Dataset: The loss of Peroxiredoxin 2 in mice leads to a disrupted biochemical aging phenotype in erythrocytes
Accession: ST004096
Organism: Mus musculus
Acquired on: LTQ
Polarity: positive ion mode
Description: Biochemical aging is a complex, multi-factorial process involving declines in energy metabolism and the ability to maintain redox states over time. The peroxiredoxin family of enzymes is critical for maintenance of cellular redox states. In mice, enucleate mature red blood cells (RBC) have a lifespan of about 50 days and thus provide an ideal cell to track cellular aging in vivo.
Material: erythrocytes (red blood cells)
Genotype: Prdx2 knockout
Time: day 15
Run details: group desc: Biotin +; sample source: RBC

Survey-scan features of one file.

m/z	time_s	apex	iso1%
193.0	38	1.1e5	-
682.6	38	1.1e5	-
125.0	38	9.9e4	-
378.8	38	8.5e4	-
850.5	38	8.1e4	-
189.2	39	1.7e6	-
175.0	39	5.8e5	8
294.9	39	7.4e4	-
104.2	39	7.0e5	8
143.1	39	7.9e4	-
134.1	40	1.1e5	-
185.0	40	1.1e5	-
121.1	40	1.1e5	-
137.0	40	9.2e4	-
147.1	40	2.1e6	8
210.1	40	3.4e5	-
226.1	40	3.1e5	-
397.0	40	1.3e5	14
383.7	40	1.0e5	-
268.1	40	1.0e5	15
99.2	40	9.7e4	-
131.0	40	9.6e4	-
117.0	40	8.2e4	-
285.9	41	1.8e6	8
205.1	41	6.5e5	8
258.1	41	5.3e5	12
170.1	41	6.8e5	11
356.9	41	4.0e5	18
202.0	41	2.6e5	15
152.1	41	2.3e5	-
374.8	41	2.2e5	12
339.1	41	1.9e5	16
472.7	41	1.3e5	14
204.1	41	8.4e4	-
118.1	42	4.2e5	10
176.1	42	2.1e5	10
188.0	42	1.0e5	-
219.9	42	7.6e4	-
374.0	42	9.0e4	-
132.1	44	5.1e5	10
116.1	45	1.9e5	-
162.1	46	7.4e4	-
230.1	48	1.6e5	17
457.1	48	1.5e5	25
335.0	50	1.3e5	-
160.1	54	6.1e5	9
219.1	60	9.0e4	11
118.1	61	1.8e5	-
204.1	63	8.9e5	14
338.8	65	3.0e5	18
170.0	66	8.1e6	9
348.1	66	2.1e6	12
694.8	66	2.0e5	24
153.1	68	3.2e7	6
304.7	68	9.7e5	13
338.1	68	2.8e5	-
304.0	68	1.0e5	-
150.1	68	4.3e5	-
151.1	68	1.2e5	-
364.0	69	1.2e5	-
308.1	70	9.3e6	12
614.8	70	6.5e5	25
921.7	70	1.4e5	32
123.1	70	4.4e5	-
137.1	71	1.3e5	-
664.0	74	2.5e6	23
332.7	74	1.4e5	5
262.1	75	1.6e5	14
202.2	76	1.6e5	15
124.0	78	1.4e6	5
290.1	78	5.3e5	15
360.1	78	1.2e5	18
129.1	78	8.7e4	-
107.1	78	7.5e5	5
138.9	78	4.4e5	6
370.9	80	1.1e5	28
307.2	81	1.6e7	13
186.1	81	9.3e6	10
613.1	81	6.7e6	26
132.1	88	1.0e5	-
138.2	90	1.2e5	-
135.1	90	3.9e7	8
268.9	90	1.1e6	20
268.3	90	4.0e5	-
132.2	91	4.1e5	14
126.1	93	3.5e5	11
169.1	97	1.1e5	-
152.1	98	1.1e5	-
182.0	99	7.6e4	-
168.1	100	1.2e5	-
100.1	100	9.6e4	-
174.1	111	2.2e7	10
347.0	111	8.7e5	19
346.3	111	2.9e5	-
172.3	111	1.2e5	-
247.1	112	1.5e5	16
166.1	113	1.7e5	-
100.1	114	7.8e4	-
195.9	118	1.1e5	-
212.0	119	1.4e5	-
